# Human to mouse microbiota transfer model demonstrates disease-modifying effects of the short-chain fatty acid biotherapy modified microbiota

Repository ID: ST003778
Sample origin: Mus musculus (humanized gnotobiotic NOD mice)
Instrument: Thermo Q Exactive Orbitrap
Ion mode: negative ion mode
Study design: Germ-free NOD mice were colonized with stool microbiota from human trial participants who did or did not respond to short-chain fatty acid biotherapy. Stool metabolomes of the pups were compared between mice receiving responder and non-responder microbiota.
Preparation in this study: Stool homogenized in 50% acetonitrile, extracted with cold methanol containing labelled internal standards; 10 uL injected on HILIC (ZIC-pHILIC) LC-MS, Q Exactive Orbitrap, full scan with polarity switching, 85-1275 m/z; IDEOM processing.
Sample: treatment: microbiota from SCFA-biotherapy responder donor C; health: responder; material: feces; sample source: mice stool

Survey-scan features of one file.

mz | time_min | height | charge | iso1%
146.0651 | 14.84 | 8.5e5 | - | -
415.1826 | 14.84 | 7.3e5 | 1 | 20
146.0235 | 14.84 | 5.2e5 | - | -
257.1251 | 14.84 | 4.2e5 | - | -
199.0611 | 14.84 | 4.1e5 | - | -
312.1197 | 14.84 | 3.5e5 | - | -
435.1130 | 14.84 | 3.0e5 | - | -
340.1246 | 14.84 | 2.9e5 | - | -
137.0243 | 14.84 | 2.9e5 | - | -
227.0668 | 14.84 | 2.8e5 | - | -
347.1098 | 14.84 | 2.7e5 | - | -
344.0978 | 14.84 | 2.5e5 | - | -
244.0457 | 14.86 | 1.7e6 | 1 | 11
300.0486 | 14.86 | 1.1e6 | - | -
146.0578 | 14.86 | 1.1e6 | - | -
181.0139 | 14.86 | 7.9e5 | - | -
146.0680 | 14.86 | 6.0e5 | - | -
147.0431 | 14.86 | 5.6e5 | - | -
329.1102 | 14.86 | 4.9e5 | - | -
272.1249 | 14.86 | 2.9e5 | - | -
265.0827 | 14.86 | 2.6e5 | - | -
287.0768 | 14.87 | 2.2e6 | 1 | 11
315.0814 | 14.87 | 1.3e6 | 1 | 19
245.0776 | 14.87 | 6.2e5 | - | -
335.1458 | 14.87 | 5.3e5 | - | -
243.0177 | 14.87 | 4.5e5 | - | -
300.0842 | 14.87 | 3.9e5 | - | -
297.1454 | 14.87 | 3.0e5 | - | -
204.0876 | 14.87 | 2.5e5 | - | -
337.0611 | 14.87 | 2.5e5 | - | -
331.0461 | 14.87 | 2.4e5 | - | -
110.0246 | 14.87 | 2.4e5 | - | -
235.0646 | 14.87 | 2.3e5 | - | -
246.0614 | 14.89 | 1.4e6 | 1 | 11
202.0031 | 14.89 | 9.4e5 | - | -
241.0019 | 14.89 | 3.5e5 | - | -
458.1497 | 14.89 | 3.3e5 | - | -
236.0232 | 14.89 | 3.2e5 | - | -
453.1020 | 14.89 | 2.2e5 | - | -
152.0595 | 14.90 | 2.2e6 | - | -
102.0558 | 14.90 | 1.8e6 | - | -
150.0228 | 14.90 | 1.6e6 | 2 | 11
348.0911 | 14.90 | 1.2e6 | 1 | 15
184.0014 | 14.90 | 7.5e5 | - | -
310.0562 | 14.90 | 3.1e5 | - | -
323.7245 | 14.90 | 2.9e5 | 3 | 54
280.0481 | 14.90 | 2.8e5 | - | -
391.1347 | 14.90 | 2.4e5 | - | -
420.1334 | 14.90 | 2.3e5 | - | -
301.0530 | 14.92 | 9.9e5 | 1 | 16
303.0715 | 14.92 | 9.3e5 | 1 | 18
146.0336 | 14.92 | 9.0e5 | - | -
270.1094 | 14.92 | 5.1e5 | - | -
129.0386 | 14.92 | 3.7e5 | - | -
186.0264 | 14.92 | 3.1e5 | - | -
293.0989 | 14.92 | 2.6e5 | - | -
226.0720 | 14.92 | 2.4e5 | - | -
290.0872 | 14.93 | 8.2e5 | - | -
308.0986 | 14.93 | 7.9e5 | - | -
87.0084 | 14.93 | 4.6e5 | - | -
131.0348 | 14.95 | 2.5e6 | - | -
224.0673 | 14.95 | 1.7e6 | - | -
187.0439 | 14.95 | 9.4e5 | 1 | 22
355.1501 | 14.95 | 5.4e5 | - | -
384.0961 | 14.95 | 3.3e5 | - | -
445.1565 | 14.95 | 3.1e5 | - | -
273.0610 | 14.96 | 1.1e6 | - | -
418.1927 | 14.96 | 3.8e5 | - | -
259.1183 | 14.96 | 2.7e5 | - | -
240.0765 | 14.96 | 2.6e5 | - | -
389.1673 | 14.96 | 2.5e5 | - | -
440.1744 | 14.96 | 2.4e5 | - | -
254.0334 | 14.96 | 2.3e5 | - | -
220.0824 | 14.98 | 2.3e5 | - | -
199.0248 | 14.99 | 7.3e5 | - | -
94.0295 | 14.99 | 3.4e5 | - | -
336.0390 | 14.99 | 2.9e5 | - | -
430.2296 | 14.99 | 2.7e5 | - | -
178.0435 | 15.01 | 7.6e5 | - | -
280.0932 | 15.01 | 4.8e5 | - | -
173.0928 | 15.01 | 4.8e5 | - | -
188.1036 | 15.01 | 3.8e5 | - | -
124.0400 | 15.02 | 2.2e6 | 1 | 8
90.9712 | 15.02 | 1.1e6 | - | -
196.0614 | 15.02 | 7.2e5 | - | -
248.0231 | 15.02 | 3.0e5 | - | -
266.0887 | 15.02 | 3.0e5 | - | -
482.1993 | 15.02 | 3.0e5 | - | -
293.1231 | 15.04 | 8.7e5 | - | -
142.0508 | 15.04 | 7.8e5 | - | -
317.1469 | 15.04 | 2.8e5 | - | -
174.0248 | 15.04 | 2.4e5 | - | -
152.0724 | 15.05 | 1.0e6 | - | -
167.0436 | 15.05 | 4.9e5 | - | -
127.0511 | 15.05 | 4.3e5 | - | -
464.2142 | 15.05 | 2.9e5 | - | -
95.0137 | 15.05 | 2.5e5 | - | -
160.0613 | 15.07 | 1.1e6 | - | -
180.0593 | 15.07 | 9.3e5 | - | -
229.0350 | 15.07 | 5.0e5 | - | -
306.1192 | 15.07 | 3.6e5 | - | -
378.1030 | 15.07 | 2.7e5 | - | -
277.1043 | 15.07 | 2.5e5 | - | -
181.0604 | 15.07 | 2.2e5 | - | -
531.2772 | 15.07 | 2.2e5 | - | -
325.1249 | 15.08 | 6.3e5 | - | -
236.0773 | 15.08 | 3.4e5 | - | -
94.0294 | 15.08 | 3.2e5 | - | -
258.0610 | 15.08 | 3.1e5 | - | -
306.0827 | 15.08 | 2.3e5 | - | -
359.1194 | 15.10 | 2.0e6 | 1 | 16
143.0348 | 15.10 | 1.9e6 | - | -
301.0791 | 15.10 | 4.3e5 | - | -
366.1059 | 15.10 | 3.1e5 | - | -
119.0348 | 15.12 | 2.2e6 | 1 | 5
163.0247 | 15.12 | 5.1e5 | - | -
274.0556 | 15.12 | 5.0e5 | - | -
85.0293 | 15.12 | 3.6e5 | - | -
260.1249 | 15.13 | 2.2e6 | - | -
297.0825 | 15.13 | 1.4e6 | 1 | 14
201.0384 | 15.13 | 8.5e5 | - | -
149.0452 | 15.13 | 8.3e5 | - | -
433.1814 | 15.13 | 6.9e5 | 1 | 28
235.0457 | 15.13 | 3.6e5 | - | -
423.1187 | 15.13 | 3.0e5 | - | -
381.1012 | 15.15 | 5.9e5 | - | -
314.0870 | 15.15 | 2.5e5 | - | -
241.0938 | 15.15 | 2.5e5 | - | -
347.1087 | 15.15 | 2.3e5 | - | -
310.0683 | 15.16 | 5.6e5 | - | -
162.0487 | 15.16 | 4.2e5 | - | -
239.0668 | 15.18 | 6.6e5 | - | -
261.1282 | 15.18 | 2.7e5 | - | -
352.9964 | 15.18 | 2.3e5 | - | -
304.1033 | 15.19 | 2.5e6 | 1 | 13
211.0011 | 15.19 | 2.4e6 | 1 | 7
245.0664 | 15.19 | 8.4e5 | - | -
207.0508 | 15.19 | 7.8e5 | - | -
340.1109 | 15.19 | 7.4e5 | - | -
373.1594 | 15.19 | 4.9e5 | - | -
247.0933 | 15.19 | 4.5e5 | - | -
125.0242 | 15.19 | 3.8e5 | - | -
265.0564 | 15.19 | 3.6e5 | - | -
185.0453 | 15.19 | 3.4e5 | - | -
291.1196 | 15.19 | 2.9e5 | - | -
297.0615 | 15.19 | 2.9e5 | - | -
218.0303 | 15.19 | 2.7e5 | - | -
169.0505 | 15.19 | 2.3e5 | - | -
90.9712 | 15.21 | 1.2e6 | - | -
332.1461 | 15.21 | 7.8e5 | - | -
213.0403 | 15.21 | 5.6e5 | - | -
338.0872 | 15.21 | 4.6e5 | - | -
334.0749 | 15.21 | 4.4e5 | - | -
374.1675 | 15.21 | 4.2e5 | - | -
286.0928 | 15.21 | 4.0e5 | - | -
371.1569 | 15.21 | 3.8e5 | - | -
192.9905 | 15.21 | 3.1e5 | - | -
132.0477 | 15.21 | 2.9e5 | - | -
243.0984 | 15.21 | 2.3e5 | - | -
474.1460 | 15.21 | 2.3e5 | - | -
251.0229 | 15.22 | 1.2e6 | 1 | 9
312.0937 | 15.22 | 6.5e5 | - | -
357.1420 | 15.22 | 5.9e5 | - | -
171.0062 | 15.22 | 5.5e5 | - | -
114.0195 | 15.22 | 4.5e5 | - | -
284.0442 | 15.22 | 4.1e5 | - | -
451.1667 | 15.22 | 3.7e5 | - | -
515.1708 | 15.22 | 3.2e5 | - | -
263.0381 | 15.22 | 2.2e5 | - | -
115.0035 | 15.24 | 1.1e6 | - | -
355.1248 | 15.24 | 5.3e5 | - | -
189.0402 | 15.24 | 4.2e5 | - | -
154.0120 | 15.25 | 1.9e6 | - | -
316.1150 | 15.25 | 8.6e5 | - | -
229.0463 | 15.25 | 7.6e5 | 1 | 14
169.9859 | 15.27 | 6.9e5 | - | -
321.1165 | 15.27 | 4.5e5 | - | -
275.0766 | 15.27 | 3.5e5 | - | -
132.0403 | 15.27 | 2.6e5 | - | -
229.0117 | 15.27 | 2.5e5 | - | -
444.1349 | 15.27 | 2.2e5 | - | -
115.0399 | 15.28 | 5.3e5 | - | -
253.0021 | 15.28 | 2.4e5 | - | -
289.1404 | 15.30 | 5.7e5 | - | -
283.0966 | 15.30 | 4.3e5 | - | -
187.9875 | 15.30 | 4.1e5 | - | -
274.1404 | 15.30 | 2.3e5 | - | -
300.1394 | 15.31 | 1.7e6 | 1 | 14
217.0826 | 15.31 | 1.0e6 | - | -
247.0465 | 15.31 | 5.6e5 | - | -
290.0449 | 15.31 | 4.4e5 | - | -
157.0140 | 15.31 | 3.8e5 | - | -
187.0246 | 15.31 | 3.0e5 | - | -
126.0194 | 15.31 | 2.2e5 | - | -
159.0296 | 15.33 | 2.0e6 | 1 | 8
305.1351 | 15.33 | 1.9e6 | 1 | 18
334.0331 | 15.33 | 9.3e5 | 1 | 18
198.0406 | 15.33 | 6.6e5 | - | -
329.1107 | 15.33 | 5.5e5 | - | -
190.0508 | 15.33 | 3.2e5 | - | -
